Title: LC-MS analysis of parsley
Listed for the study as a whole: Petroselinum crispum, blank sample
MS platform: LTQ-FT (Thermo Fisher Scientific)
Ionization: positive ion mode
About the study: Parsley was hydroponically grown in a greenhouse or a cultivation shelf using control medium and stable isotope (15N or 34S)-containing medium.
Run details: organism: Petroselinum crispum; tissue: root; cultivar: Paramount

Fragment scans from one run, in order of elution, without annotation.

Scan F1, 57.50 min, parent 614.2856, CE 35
(435.2590,0.36)
(467.1044,0.37)
(485.1687,0.34)
(539.0080,0.17)
(540.6234,0.15)
(549.4545,0.17)
(551.3787,0.09)
(563.7114,0.15)
(564.5006,0.30)
(578.2568,0.10)
(581.3704,0.23)
(582.4522,0.35)
(595.5529,0.49)
(596.4066,1.00)

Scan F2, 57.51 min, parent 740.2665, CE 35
(433.2438,0.10)
(442.9991,0.02)
(490.3184,0.03)
(508.1509,0.03)
(570.1770,0.06)
(575.2777,0.07)
(593.2993,0.50)
(611.3294,0.34)
(647.2765,0.05)
(665.3349,0.14)
(722.3682,1.00)

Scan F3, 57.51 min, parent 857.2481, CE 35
(271.1868,0.97)
(313.0648,0.08)
(321.1426,0.06)
(501.2188,0.07)
(519.2665,0.59)
(555.3154,0.07)
(573.2917,0.08)
(591.2573,0.17)
(609.3289,0.09)
(771.2645,0.07)
(813.4407,0.09)
(821.2873,0.12)
(838.6639,0.18)
(839.3631,1.00)

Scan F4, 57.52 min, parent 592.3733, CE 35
(177.0117,0.68)
(245.8596,0.13)
(284.3124,0.10)
(302.2499,0.79)
(303.2110,0.24)
(310.2446,0.22)
(311.3359,0.07)
(328.2415,0.71)
(329.2499,0.15)
(347.2947,0.08)
(400.1500,0.28)
(416.3503,0.09)
(574.4978,1.00)
(575.5115,0.53)

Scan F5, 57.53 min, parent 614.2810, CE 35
(435.3765,0.10)
(449.2462,0.07)
(450.7661,0.08)
(453.3892,0.07)
(467.3044,0.46)
(485.4070,0.26)
(539.3729,0.24)
(546.3893,0.08)
(549.1422,0.13)
(564.3202,0.34)
(581.8193,0.14)
(582.5423,0.22)
(595.5530,0.55)
(596.4651,1.00)

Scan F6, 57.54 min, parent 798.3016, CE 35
(275.2178,0.09)
(343.2423,0.09)
(377.2052,0.09)
(453.2589,0.16)
(488.2371,0.06)
(506.2465,0.08)
(576.3251,0.21)
(623.3731,0.12)
(633.3515,0.08)
(651.3336,0.99)
(652.4116,0.13)
(669.2697,0.25)
(780.3951,1.00)
(781.4586,0.15)

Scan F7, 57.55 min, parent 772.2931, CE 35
(593.3536,0.31)
(594.3690,0.21)
(625.2538,0.81)
(626.3539,0.48)
(643.3640,0.24)
(644.3649,0.17)
(697.3923,0.12)
(722.3158,0.31)
(723.2938,0.36)
(736.2934,0.13)
(740.3063,0.93)
(741.3557,0.82)
(754.2803,1.00)
(755.3730,0.89)

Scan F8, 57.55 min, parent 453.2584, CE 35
(289.2421,0.07)
(418.2540,0.12)
(435.3246,1.00)
(436.3658,0.05)

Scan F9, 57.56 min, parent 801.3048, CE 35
(343.2253,0.07)
(455.2939,0.10)
(549.3619,0.05)
(578.3500,0.15)
(625.3771,0.12)
(635.4083,0.09)
(651.3028,0.05)
(652.4639,0.17)
(653.3741,0.88)
(654.4321,0.22)
(671.2802,0.18)
(672.2581,0.05)
(782.3784,1.00)
(783.5042,0.26)

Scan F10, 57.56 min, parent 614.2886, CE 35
(339.2369,0.11)
(418.8798,0.17)
(435.1864,0.12)
(449.1093,0.15)
(467.3395,0.33)
(484.5008,0.11)
(485.2158,0.41)
(538.9645,0.14)
(539.6414,0.11)
(564.2933,0.25)
(582.3510,0.34)
(595.4920,0.43)
(596.4870,1.00)
(602.0979,0.12)

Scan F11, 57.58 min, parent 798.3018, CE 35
(275.2099,0.10)
(343.1696,0.10)
(377.1884,0.06)
(453.2554,0.15)
(506.2441,0.04)
(548.2776,0.05)
(576.2997,0.21)
(623.3787,0.10)
(633.3642,0.09)
(651.3365,1.00)
(652.3581,0.18)
(669.2401,0.23)
(780.4023,0.88)
(781.4011,0.23)

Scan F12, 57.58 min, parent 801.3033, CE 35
(343.2784,0.06)
(454.3177,0.04)
(455.2994,0.11)
(578.3135,0.15)
(624.4334,0.05)
(625.3869,0.09)
(635.3470,0.08)
(651.4850,0.05)
(652.4976,0.15)
(653.3560,0.91)
(654.3426,0.19)
(671.2805,0.20)
(782.3792,1.00)
(783.4576,0.25)

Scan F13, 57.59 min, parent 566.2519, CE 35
(260.2975,0.03)
(271.0546,0.06)
(272.0303,0.05)
(339.2516,0.03)
(388.4091,0.04)
(401.3743,0.04)
(419.2139,0.06)
(420.2855,0.04)
(434.0785,0.03)
(437.1929,0.06)
(473.2278,0.04)
(491.3829,0.03)
(504.3139,0.13)
(548.3808,1.00)

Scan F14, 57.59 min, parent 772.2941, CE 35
(593.2812,0.25)
(594.3840,0.10)
(625.2490,0.72)
(626.3173,0.42)
(643.2963,0.27)
(644.3919,0.09)
(697.4557,0.10)
(698.4653,0.09)
(722.3259,0.23)
(723.3740,0.24)
(740.2945,0.51)
(741.3937,0.41)
(754.3325,1.00)
(755.3846,0.68)

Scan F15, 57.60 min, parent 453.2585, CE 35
(289.2688,0.05)
(418.2989,0.12)
(435.3466,1.00)
(436.2779,0.02)
(443.6927,0.02)

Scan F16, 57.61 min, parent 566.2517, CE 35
(260.2300,0.03)
(271.0767,0.05)
(272.1445,0.03)
(291.1063,0.02)
(388.3157,0.04)
(401.3405,0.03)
(419.2658,0.05)
(420.2360,0.05)
(434.1734,0.02)
(437.3026,0.04)
(473.3176,0.05)
(491.3019,0.05)
(504.4245,0.13)
(548.3268,1.00)

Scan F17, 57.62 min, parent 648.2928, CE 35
(263.2641,0.03)
(275.2415,0.03)
(291.2510,0.04)
(317.2391,0.08)
(373.1579,0.15)
(375.1761,0.04)
(421.2928,0.02)
(444.1470,0.07)
(501.3653,0.15)
(519.2500,1.00)
(548.4026,0.05)
(573.4002,0.25)
(629.3890,0.05)
(630.3356,0.12)

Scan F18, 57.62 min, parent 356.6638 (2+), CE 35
(130.0400,0.46)
(283.6733,0.31)
(292.2514,0.21)
(319.3267,0.67)
(325.3511,0.46)
(338.2592,0.08)
(339.2769,0.06)
(348.1850,0.69)
(348.8603,0.18)
(437.3589,0.06)
(480.2889,0.09)
(565.4015,0.06)
(583.4042,1.00)
(584.4677,0.27)

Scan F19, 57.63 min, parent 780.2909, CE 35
(275.2909,0.08)
(453.3169,0.24)
(489.4497,0.02)
(507.3400,0.04)
(576.3508,0.11)
(582.4640,0.06)
(632.7183,0.02)
(633.3995,0.10)
(651.3240,1.00)
(661.3218,0.02)
(705.4018,0.06)
(736.5107,0.10)
(761.4527,0.02)
(762.4643,0.09)

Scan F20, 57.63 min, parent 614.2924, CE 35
(404.1902,0.10)
(467.2464,0.34)
(485.3139,0.21)
(523.3574,0.13)
(539.4338,0.09)
(540.6772,0.22)
(551.1990,0.08)
(564.3601,0.36)
(578.4301,0.14)
(582.2875,0.28)
(595.3570,0.29)
(596.2848,1.00)
(597.2593,0.10)
(605.0917,0.10)

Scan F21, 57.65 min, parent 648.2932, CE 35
(263.2452,0.03)
(275.1614,0.04)
(291.2042,0.02)
(317.1841,0.07)
(373.1830,0.12)
(375.2676,0.03)
(388.2646,0.02)
(444.1331,0.04)
(501.3250,0.16)
(519.2599,1.00)
(548.2930,0.04)
(573.3339,0.29)
(629.4017,0.03)
(630.4537,0.13)

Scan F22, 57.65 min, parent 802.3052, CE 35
(455.3271,0.08)
(456.2933,0.09)
(579.3666,0.13)
(580.4581,0.06)
(626.3857,0.08)
(636.5104,0.09)
(652.2834,0.06)
(653.4890,0.32)
(654.4125,0.87)
(655.3754,0.21)
(672.2817,0.21)
(673.3470,0.06)
(783.3807,1.00)
(784.4067,0.33)

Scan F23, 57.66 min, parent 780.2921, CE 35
(275.3131,0.06)
(436.2516,0.02)
(453.2463,0.26)
(506.2980,0.03)
(507.3919,0.03)
(558.3539,0.03)
(576.3991,0.08)
(582.4406,0.10)
(633.3833,0.11)
(651.4174,1.00)
(705.4197,0.04)
(736.4866,0.13)
(761.2949,0.02)
(762.4907,0.09)

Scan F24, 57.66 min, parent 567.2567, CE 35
(260.3122,0.05)
(339.2925,0.04)
(367.2915,0.05)
(388.2648,0.07)
(419.2789,0.06)
(420.2669,0.10)
(437.3188,0.08)
(473.2880,0.04)
(491.2651,0.06)
(492.9231,0.04)
(504.4166,0.16)
(505.4478,0.07)
(548.3497,1.00)
(549.3431,0.64)

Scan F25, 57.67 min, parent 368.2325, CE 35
(133.9860,0.02)
(148.1034,0.03)
(174.0921,0.07)
(202.0741,0.07)
(214.1142,0.09)
(270.2426,0.02)
(272.2216,0.07)
(282.3339,0.03)
(288.2505,1.00)
(300.2697,0.06)
(350.2835,0.06)

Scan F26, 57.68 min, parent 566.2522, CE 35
(259.2737,0.04)
(260.3030,0.04)
(339.2075,0.04)
(367.3073,0.04)
(388.2961,0.05)
(419.2440,0.04)
(420.2630,0.10)
(437.3076,0.06)
(491.2226,0.05)
(492.5867,0.06)
(504.3488,0.09)
(505.3982,0.08)
(548.3773,1.00)
(549.3832,0.62)

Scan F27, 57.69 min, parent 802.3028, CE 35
(343.2227,0.08)
(456.3928,0.08)
(579.3445,0.14)
(580.4164,0.08)
(626.4151,0.08)
(636.3438,0.08)
(652.2970,0.08)
(653.5577,0.32)
(654.3476,0.74)
(655.3651,0.48)
(672.2647,0.14)
(673.3392,0.08)
(783.3495,1.00)
(784.4067,0.63)

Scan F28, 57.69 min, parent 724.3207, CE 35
(340.2407,0.14)
(415.2474,0.17)
(416.3284,0.17)
(417.3179,1.00)
(431.4354,0.13)
(577.3956,0.18)
(594.4672,0.20)
(595.4360,0.29)
(649.4911,0.30)
(659.3403,0.19)
(679.5185,0.41)
(680.4914,0.57)
(705.3845,0.60)
(706.5684,0.38)

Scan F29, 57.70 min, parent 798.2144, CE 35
(275.2834,0.09)
(343.1470,0.10)
(436.2951,0.03)
(453.2958,0.14)
(547.3328,0.04)
(548.3550,0.05)
(558.3216,0.04)
(576.3833,0.21)
(582.3162,0.03)
(623.3721,0.17)
(633.3742,0.11)
(651.4180,1.00)
(669.2866,0.15)
(780.3564,0.89)

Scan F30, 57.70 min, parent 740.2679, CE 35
(434.2690,0.07)
(571.3607,0.07)
(576.3221,0.06)
(593.4990,0.24)
(594.4193,0.81)
(595.4023,0.29)
(611.2267,0.07)
(612.2714,0.47)
(613.3802,0.20)
(648.2974,0.04)
(666.3654,0.21)
(667.4404,0.07)
(723.2887,1.00)
(724.3000,0.51)

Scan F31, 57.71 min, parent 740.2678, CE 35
(433.2745,0.07)
(570.3211,0.04)
(575.3493,0.07)
(593.3721,0.75)
(594.4289,0.11)
(611.3290,0.32)
(612.3485,0.06)
(647.2669,0.03)
(665.3787,0.13)
(666.3906,0.02)
(722.2961,1.00)
(723.2977,0.14)

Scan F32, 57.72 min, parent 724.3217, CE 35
(340.2186,0.15)
(380.2086,0.10)
(415.1874,0.21)
(417.3017,1.00)
(530.4019,0.12)
(543.5324,0.10)
(577.3889,0.32)
(595.3724,0.39)
(613.2850,0.11)
(679.5882,0.85)
(680.4888,0.49)
(692.3203,0.14)
(705.3741,0.46)
(706.4864,0.57)

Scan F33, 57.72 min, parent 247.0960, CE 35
(175.0322,0.32)
(229.1217,1.00)

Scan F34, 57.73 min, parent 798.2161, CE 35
(275.2676,0.08)
(343.1971,0.09)
(377.0850,0.03)
(436.2278,0.03)
(453.2806,0.14)
(547.3518,0.04)
(548.3586,0.05)
(576.4214,0.21)
(623.3824,0.12)
(633.3282,0.10)
(651.3472,1.00)
(669.2425,0.19)
(723.2375,0.03)
(780.3640,0.85)

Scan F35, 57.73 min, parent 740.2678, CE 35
(434.3781,0.04)
(571.4713,0.03)
(576.4667,0.05)
(577.3985,0.04)
(593.5106,0.23)
(594.3906,0.71)
(595.3914,0.31)
(611.4616,0.08)
(612.3044,0.27)
(613.3191,0.12)
(666.4031,0.13)
(667.4951,0.11)
(723.3154,1.00)
(724.3797,0.49)

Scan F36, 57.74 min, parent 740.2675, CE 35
(433.2894,0.05)
(570.1981,0.03)
(575.3865,0.07)
(593.3657,0.82)
(594.3740,0.13)
(611.3237,0.30)
(612.4109,0.05)
(647.3371,0.03)
(665.3692,0.14)
(666.4512,0.03)
(722.3016,1.00)
(723.3762,0.14)

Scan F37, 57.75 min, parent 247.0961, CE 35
(174.9643,0.33)
(229.0633,1.00)

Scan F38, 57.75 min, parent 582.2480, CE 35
(275.2594,0.10)
(391.3152,0.20)
(409.1921,0.30)
(410.2462,0.10)
(417.3177,0.07)
(427.2114,0.66)
(428.3038,0.15)
(435.3145,0.64)
(453.2750,0.33)
(507.4609,0.12)
(532.3140,0.09)
(563.6237,0.18)
(564.3889,1.00)
(565.3947,0.11)

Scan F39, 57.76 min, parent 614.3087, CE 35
(404.3847,0.11)
(441.0432,0.10)
(467.3727,0.26)
(485.3308,0.50)
(514.8561,0.08)
(521.4727,0.08)
(539.3458,0.11)
(549.7492,0.13)
(564.3721,0.43)
(575.7146,0.07)
(578.3997,0.10)
(582.2940,0.25)
(595.3115,0.43)
(596.3104,1.00)

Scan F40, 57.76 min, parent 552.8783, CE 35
(405.1135,0.14)
(406.2103,0.17)
(423.3447,0.19)
(450.4589,0.17)
(470.1210,0.19)
(478.8765,0.67)
(487.7661,0.55)
(488.5352,0.12)
(505.8792,0.13)
(514.8806,0.19)
(516.2549,0.16)
(534.3605,0.57)
(535.2843,0.39)
(543.3621,1.00)

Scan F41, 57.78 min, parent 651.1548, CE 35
(271.0880,1.00)
(403.1877,0.03)
(433.2568,0.05)
(453.3300,0.07)
(475.3462,0.03)
(501.1228,0.02)
(519.2224,0.68)
(521.3187,0.05)
(565.1247,0.05)
(575.7126,0.03)
(576.4713,0.08)
(623.4085,0.06)
(632.3314,0.06)
(633.3607,0.07)

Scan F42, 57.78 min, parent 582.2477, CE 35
(274.0380,0.13)
(391.3167,0.22)
(409.3076,0.23)
(410.1997,0.08)
(427.1981,0.61)
(428.2942,0.14)
(435.3358,0.85)
(453.2274,0.39)
(489.3844,0.08)
(507.3694,0.22)
(532.5242,0.09)
(563.5994,0.30)
(564.3591,1.00)
(565.4099,0.08)

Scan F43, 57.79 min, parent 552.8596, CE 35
(275.1490,0.21)
(341.7935,0.18)
(343.1613,0.13)
(406.2363,0.17)
(414.3843,0.12)
(423.3274,0.26)
(478.9322,1.00)
(479.8677,0.13)
(487.9116,0.71)
(488.9169,0.16)
(514.8779,0.16)
(534.3171,0.47)
(535.2629,0.34)
(543.4072,0.87)

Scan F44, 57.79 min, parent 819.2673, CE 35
(270.9965,0.28)
(519.1465,0.20)
(613.5754,0.07)
(615.1480,0.07)
(664.4479,0.13)
(666.2288,0.07)
(671.4990,0.10)
(689.3758,0.09)
(724.5466,0.12)
(774.8091,0.07)
(782.5513,0.11)
(783.4657,0.10)
(800.5071,0.21)
(801.4129,1.00)

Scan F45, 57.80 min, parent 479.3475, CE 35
(208.0795,0.03)
(248.2451,0.02)
(266.2211,0.06)
(325.3337,1.00)
(402.3628,0.03)
(461.4601,0.03)

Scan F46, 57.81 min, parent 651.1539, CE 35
(271.1158,1.00)
(403.0973,0.03)
(433.1270,0.06)
(453.3131,0.05)
(473.3417,0.02)
(475.2953,0.03)
(519.1602,0.65)
(521.4636,0.02)
(522.3510,0.02)
(565.2123,0.04)
(576.2564,0.05)
(623.4481,0.02)
(632.2021,0.03)
(633.2493,0.07)

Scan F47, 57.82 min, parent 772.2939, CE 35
(508.1825,0.04)
(593.3698,0.26)
(607.2797,0.10)
(611.6223,0.04)
(625.3170,0.53)
(643.3903,0.33)
(679.3428,0.04)
(697.3693,0.11)
(718.3428,0.04)
(722.2592,0.37)
(736.3801,0.14)
(740.2792,0.33)
(753.7386,0.08)
(754.3613,1.00)

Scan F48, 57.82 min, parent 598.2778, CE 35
(259.3187,0.06)
(291.2840,0.43)
(308.2879,0.08)
(323.2293,0.07)
(366.3207,0.11)
(420.2593,0.08)
(437.3854,0.13)
(451.2945,1.00)
(469.3497,0.94)
(523.4063,0.28)
(548.3369,0.15)
(566.2725,0.31)
(579.5893,0.24)
(580.3561,0.73)

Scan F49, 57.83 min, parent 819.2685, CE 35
(271.0443,0.09)
(445.1639,0.06)
(486.9985,0.06)
(519.3561,0.14)
(663.1981,0.08)
(664.5174,0.13)
(671.3058,0.06)
(689.4719,0.17)
(690.3629,0.09)
(775.5026,0.07)
(782.3438,0.13)
(783.4963,0.11)
(800.3840,0.62)
(801.4042,1.00)

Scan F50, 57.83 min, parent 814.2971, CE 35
(411.4513,0.03)
(564.3840,0.03)
(592.4075,0.04)
(610.0809,0.03)
(649.3818,0.11)
(651.2637,0.02)
(667.3079,0.49)
(684.7358,0.06)
(685.4517,0.30)
(721.3057,0.05)
(739.2783,0.08)
(770.8238,0.03)
(778.4431,0.05)
(796.4294,1.00)

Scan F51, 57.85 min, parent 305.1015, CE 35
(203.0085,1.00)

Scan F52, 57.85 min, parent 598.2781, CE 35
(259.3139,0.12)
(291.3212,0.44)
(323.2500,0.11)
(366.2379,0.13)
(420.3864,0.09)
(437.4037,0.09)
(450.8641,0.27)
(451.4656,0.96)
(469.2558,1.00)
(523.3901,0.25)
(548.3358,0.12)
(566.3785,0.21)
(579.6116,0.20)
(580.3878,0.64)

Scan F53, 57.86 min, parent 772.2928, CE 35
(435.1506,0.05)
(540.1961,0.05)
(593.4058,0.20)
(607.2100,0.11)
(611.4233,0.07)
(624.8859,0.21)
(625.5087,0.43)
(643.3464,0.34)
(697.4061,0.16)
(718.2086,0.09)
(722.4136,0.31)
(736.3434,0.22)
(740.4085,0.39)
(754.2836,1.00)

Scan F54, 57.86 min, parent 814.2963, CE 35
(486.7955,0.02)
(592.4368,0.05)
(649.5423,0.07)
(667.4168,0.44)
(684.5920,0.02)
(685.3458,0.31)
(739.2825,0.03)
(777.7393,0.02)
(778.7917,0.02)
(796.4017,1.00)

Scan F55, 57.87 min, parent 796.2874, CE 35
(400.2259,0.03)
(402.0852,0.03)
(475.2291,0.03)
(489.3052,0.05)
(564.2596,0.04)
(574.3502,0.06)
(592.3813,0.18)
(649.3187,0.31)
(667.3290,1.00)
(693.2646,0.03)
(721.2224,0.22)
(751.6076,0.03)
(752.4305,0.11)
(778.4531,0.64)

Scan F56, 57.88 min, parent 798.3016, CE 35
(275.2137,0.05)
(343.2208,0.06)
(453.2656,0.06)
(454.2716,0.10)
(576.5367,0.05)
(577.3749,0.14)
(624.3800,0.09)
(634.3906,0.07)
(651.5190,0.23)
(652.3688,0.79)
(653.4079,0.16)
(670.2806,0.19)
(781.4062,1.00)
(782.3858,0.18)

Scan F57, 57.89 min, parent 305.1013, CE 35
(203.0206,1.00)

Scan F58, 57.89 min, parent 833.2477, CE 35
(271.0504,1.00)
(281.1395,0.06)
(313.2428,0.03)
(433.0308,0.04)
(519.1993,0.84)
(520.1545,0.04)
(561.3173,0.05)
(584.0418,0.03)
(585.3398,0.19)
(685.5271,0.06)
(799.4616,0.04)
(800.3583,0.06)
(814.4540,0.16)
(815.5273,0.16)

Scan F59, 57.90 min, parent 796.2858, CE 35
(489.4180,0.03)
(523.2990,0.03)
(574.1312,0.06)
(580.3878,0.03)
(591.6884,0.02)
(592.3654,0.12)
(648.7885,0.03)
(649.3896,0.26)
(667.3253,1.00)
(703.9996,0.03)
(721.2379,0.19)
(752.5421,0.08)
(764.0202,0.02)
(778.4247,0.74)

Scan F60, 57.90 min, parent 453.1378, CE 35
(205.1869,0.07)
(371.9890,0.06)
(378.7563,0.08)
(379.3701,0.08)
(387.8978,0.12)
(388.8430,0.06)
(417.2879,0.07)
(418.4072,0.08)
(434.2787,0.17)
(435.3463,1.00)
(436.4964,0.35)
(437.3309,0.08)
(443.3777,0.07)
(444.1813,0.06)

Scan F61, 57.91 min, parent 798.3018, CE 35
(343.2149,0.05)
(453.2961,0.06)
(454.2763,0.09)
(576.5066,0.06)
(577.3856,0.14)
(624.4222,0.08)
(634.4507,0.07)
(651.5617,0.22)
(652.3832,0.75)
(653.3693,0.22)
(669.6337,0.05)
(670.3813,0.17)
(781.3705,1.00)
(782.4026,0.28)

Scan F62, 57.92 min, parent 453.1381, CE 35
(205.1550,0.04)
(289.2614,0.06)
(307.2485,0.04)
(308.0778,0.10)
(323.3031,0.06)
(387.8417,0.13)
(414.8332,0.08)
(417.3203,0.05)
(418.3248,0.05)
(434.3551,0.19)
(435.3155,1.00)
(436.4207,0.37)
(437.3866,0.07)
(443.7069,0.09)

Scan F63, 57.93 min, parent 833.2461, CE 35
(271.1174,0.92)
(272.1314,0.08)
(355.2141,0.05)
(519.1649,1.00)
(543.3398,0.04)
(584.6636,0.06)
(585.3472,0.17)
(668.3804,0.06)
(685.2606,0.07)
(774.2656,0.05)
(796.4282,0.06)
(814.2814,0.08)
(815.3782,0.19)
(823.0380,0.07)

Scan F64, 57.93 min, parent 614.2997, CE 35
(379.3121,0.11)
(435.3344,0.05)
(449.3816,0.12)
(462.3391,0.05)
(467.3511,0.21)
(485.3122,0.14)
(539.2712,0.07)
(563.4841,0.09)
(564.5738,0.16)
(578.3364,0.06)
(581.2623,0.17)
(582.2770,0.31)
(595.3460,0.29)
(596.3295,1.00)

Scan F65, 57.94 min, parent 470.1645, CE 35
(205.1071,1.00)
(230.8697,0.16)
(248.9173,0.08)
(313.1734,0.08)
(354.2075,0.08)
(416.2459,0.08)
(417.0176,0.47)
(434.4880,0.24)
(435.3414,0.11)
(437.2436,0.06)
(450.7121,0.09)
(451.5166,0.60)
(452.3742,0.79)
(452.9935,0.37)

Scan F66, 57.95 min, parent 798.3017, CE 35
(275.2364,0.07)
(343.2759,0.08)
(377.1825,0.03)
(453.2219,0.12)
(547.2943,0.04)
(548.4037,0.04)
(576.3408,0.17)
(623.4562,0.10)
(633.3004,0.09)
(651.3452,0.88)
(669.2136,0.16)
(705.2741,0.05)
(736.4006,0.04)
(780.3680,1.00)

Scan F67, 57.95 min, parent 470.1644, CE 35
(205.1441,1.00)
(231.0709,0.15)
(249.0600,0.09)
(313.2158,0.09)
(349.3337,0.04)
(352.8486,0.03)
(354.0501,0.06)
(416.2920,0.13)
(416.9781,0.45)
(433.4378,0.03)
(434.5161,0.21)
(435.2434,0.14)
(451.4417,0.54)
(461.3152,0.06)

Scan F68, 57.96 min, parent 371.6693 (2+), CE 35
(129.9565,0.73)
(153.0246,0.23)
(298.8314,0.48)
(307.2757,0.53)
(334.2965,1.00)
(340.2554,0.47)
(353.2621,0.28)
(355.7630,0.77)
(362.3141,0.42)
(363.2955,0.84)
(588.2529,0.28)
(590.2845,0.29)
(613.3539,0.99)
(614.4895,0.29)

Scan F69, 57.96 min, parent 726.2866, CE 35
(419.3857,0.02)
(453.4044,0.06)
(579.3401,0.06)
(708.4621,1.00)

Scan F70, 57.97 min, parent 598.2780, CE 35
(291.1434,0.37)
(292.2298,0.12)
(366.1926,0.13)
(420.3088,0.16)
(437.2899,0.12)
(451.2782,1.00)
(452.2918,0.38)
(469.2659,0.92)
(470.3520,0.31)
(523.3240,0.16)
(548.3515,0.15)
(566.3819,0.22)
(580.3110,0.43)
(581.3497,0.25)

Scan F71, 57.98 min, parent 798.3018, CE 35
(275.2244,0.07)
(343.1378,0.05)
(453.2805,0.11)
(547.3002,0.03)
(548.3557,0.05)
(576.2509,0.19)
(623.3343,0.11)
(633.2844,0.07)
(651.3563,0.99)
(668.7311,0.04)
(669.3406,0.14)
(705.3726,0.07)
(779.8930,0.20)
(780.5215,1.00)

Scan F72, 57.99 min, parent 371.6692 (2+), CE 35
(129.9840,0.68)
(298.5730,0.36)
(307.1857,0.51)
(334.3226,1.00)
(340.3392,0.48)
(353.2197,0.23)
(355.7776,0.84)
(362.0890,0.27)
(363.1663,0.84)
(581.3023,0.27)
(588.2893,0.36)
(590.3293,0.37)
(612.8253,0.25)
(613.4282,0.95)

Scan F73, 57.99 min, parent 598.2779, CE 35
(259.2454,0.13)
(291.2151,0.37)
(292.2235,0.15)
(366.1293,0.14)
(420.3140,0.14)
(451.2900,0.95)
(452.3531,0.34)
(469.2887,1.00)
(470.2429,0.33)
(523.3458,0.15)
(548.4102,0.16)
(566.2524,0.18)
(580.3231,0.51)
(581.3912,0.21)

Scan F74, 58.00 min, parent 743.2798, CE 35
(572.2899,0.13)
(594.3535,0.13)
(595.3149,0.49)
(596.4075,0.56)
(612.6174,0.18)
(613.3864,1.00)
(614.4271,0.41)
(649.2816,0.08)
(666.1476,0.12)
(667.4122,0.21)
(668.3279,0.10)
(710.4717,0.23)
(724.3798,0.56)
(725.3551,0.58)

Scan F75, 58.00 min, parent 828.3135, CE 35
(432.2393,0.19)
(507.2750,0.18)
(592.3221,0.11)
(606.3205,0.09)
(624.4561,0.08)
(649.4454,0.19)
(667.1251,0.26)
(680.2967,0.12)
(681.4044,0.38)
(699.3779,1.00)
(753.3193,0.23)
(796.3995,0.82)
(809.3842,0.13)
(810.6555,0.25)

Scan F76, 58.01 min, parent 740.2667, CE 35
(433.2551,0.21)
(443.0745,0.05)
(459.2579,0.06)
(465.2448,0.05)
(495.2166,0.05)
(508.3195,0.08)
(525.2737,0.06)
(570.2452,0.32)
(575.3607,0.07)
(593.2715,0.36)
(611.2809,1.00)
(647.3183,0.12)
(665.3285,0.38)
(722.2947,0.61)

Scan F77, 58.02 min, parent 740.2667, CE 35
(434.2996,0.15)
(571.3209,0.22)
(576.2911,0.13)
(593.6773,0.12)
(594.4085,0.95)
(595.3432,0.24)
(611.4567,0.26)
(612.3176,1.00)
(613.4031,0.39)
(666.3998,0.32)
(667.4536,0.13)
(705.3239,0.10)
(723.3495,0.96)
(724.4206,0.28)

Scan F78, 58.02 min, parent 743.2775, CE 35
(572.2913,0.14)
(577.3378,0.10)
(581.3522,0.09)
(594.5101,0.16)
(595.3942,0.65)
(596.3813,0.31)
(612.4407,0.18)
(613.3777,1.00)
(614.3865,0.28)
(649.3458,0.09)
(667.3632,0.25)
(710.4151,0.16)
(724.3697,0.79)
(725.4231,0.33)

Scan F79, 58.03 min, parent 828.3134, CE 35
(257.2300,0.08)
(402.2097,0.06)
(432.2330,0.10)
(606.3009,0.11)
(649.4843,0.16)
(667.5353,0.25)
(681.4280,0.36)
(699.3680,1.00)
(721.3221,0.27)
(753.5381,0.13)
(778.3791,0.10)
(796.4123,0.84)
(809.7018,0.10)
(810.3202,0.30)

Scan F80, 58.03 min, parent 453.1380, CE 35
(245.1904,0.08)
(283.0904,0.07)
(307.1772,0.07)
(379.2780,0.06)
(380.0737,0.09)
(388.9917,0.11)
(389.7482,0.11)
(392.3648,0.08)
(417.1074,0.07)
(418.3813,0.13)
(435.3170,1.00)
(436.3242,0.75)
(437.4070,0.17)
(444.3957,0.11)

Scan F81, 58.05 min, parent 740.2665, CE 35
(433.3231,0.23)
(443.2224,0.06)
(459.2018,0.04)
(465.3032,0.05)
(508.4354,0.06)
(518.3489,0.04)
(525.2446,0.06)
(570.2536,0.31)
(575.3339,0.08)
(593.3232,0.35)
(611.2888,1.00)
(647.2110,0.11)
(665.3765,0.33)
(722.3197,0.67)

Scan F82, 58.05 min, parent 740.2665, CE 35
(434.2655,0.13)
(571.3128,0.16)
(576.3113,0.12)
(577.3924,0.09)
(594.2971,0.97)
(595.3694,0.21)
(611.3400,0.16)
(612.3104,0.94)
(613.3484,0.27)
(648.3036,0.09)
(666.4389,0.27)
(705.3862,0.10)
(723.3663,1.00)
(724.3892,0.20)

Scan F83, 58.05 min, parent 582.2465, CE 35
(275.1735,0.04)
(291.3422,0.03)
(309.3307,0.03)
(404.2833,0.12)
(405.4445,0.03)
(412.1632,0.13)
(435.2845,0.44)
(436.3770,0.11)
(453.1257,0.13)
(454.2936,0.03)
(507.3203,0.14)
(508.3281,0.05)
(564.3552,1.00)
(565.3401,0.38)

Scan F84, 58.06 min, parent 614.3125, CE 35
(348.3219,0.09)
(435.3778,0.11)
(453.3108,0.10)
(454.5123,0.17)
(467.2075,0.20)
(485.3732,0.13)
(563.2384,0.23)
(564.3948,0.11)
(578.3990,0.10)
(581.2412,0.30)
(582.3728,0.34)
(595.5141,0.34)
(596.4211,1.00)
(604.7045,0.10)

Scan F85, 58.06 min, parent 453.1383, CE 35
(283.3216,0.09)
(289.2307,0.07)
(307.1299,0.08)
(308.2476,0.06)
(325.3022,0.09)
(379.8191,0.06)
(388.9465,0.06)
(389.9171,0.08)
(410.1371,0.07)
(418.3450,0.12)
(435.4524,1.00)
(436.3311,0.80)
(437.3687,0.13)
(444.8620,0.08)

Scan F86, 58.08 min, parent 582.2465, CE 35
(257.2178,0.03)
(275.2446,0.04)
(404.2299,0.12)
(405.3105,0.03)
(412.2270,0.18)
(417.3532,0.05)
(435.3107,0.37)
(436.2740,0.11)
(453.1730,0.17)
(454.3097,0.04)
(507.2843,0.16)
(508.3914,0.04)
(564.3687,1.00)
(565.3666,0.36)

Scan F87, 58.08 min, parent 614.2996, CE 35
(379.3237,0.24)
(435.3873,0.13)
(449.3745,0.10)
(453.0480,0.11)
(467.3270,0.15)
(468.3983,0.09)
(485.2890,0.10)
(539.4326,0.14)
(563.3224,0.33)
(564.3848,0.29)
(581.4890,0.26)
(582.3958,0.55)
(595.5804,0.43)
(596.3820,1.00)

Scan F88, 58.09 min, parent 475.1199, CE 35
(227.0940,0.06)
(271.0433,0.07)
(389.1564,0.07)
(431.2025,1.00)
(457.2433,0.02)

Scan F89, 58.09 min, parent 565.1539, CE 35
(271.0674,1.00)
(386.3815,0.05)
(403.2611,0.06)
(417.2846,0.08)
(418.3192,0.05)
(433.2294,0.52)
(435.2448,0.19)
(436.2996,0.08)
(471.2640,0.03)
(489.2039,0.11)
(490.3557,0.05)
(546.2704,0.11)
(547.3475,0.17)
(548.4437,0.05)

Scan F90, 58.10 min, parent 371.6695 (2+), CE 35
(130.0013,0.61)
(153.0133,0.14)
(298.8169,0.37)
(307.1525,0.36)
(334.2116,0.63)
(334.9257,0.26)
(340.1541,0.48)
(355.8947,0.64)
(363.1084,0.67)
(363.8484,0.18)
(581.2944,0.17)
(590.3047,0.27)
(613.3694,1.00)
(614.4139,0.30)

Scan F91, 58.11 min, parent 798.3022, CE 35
(275.2056,0.04)
(343.2986,0.03)
(453.2348,0.04)
(548.3709,0.03)
(576.3190,0.13)
(623.3809,0.03)
(633.3698,0.04)
(651.3498,0.57)
(652.4036,0.11)
(669.2091,0.12)
(705.2956,0.07)
(736.4552,0.03)
(780.3422,1.00)
(781.3693,0.22)
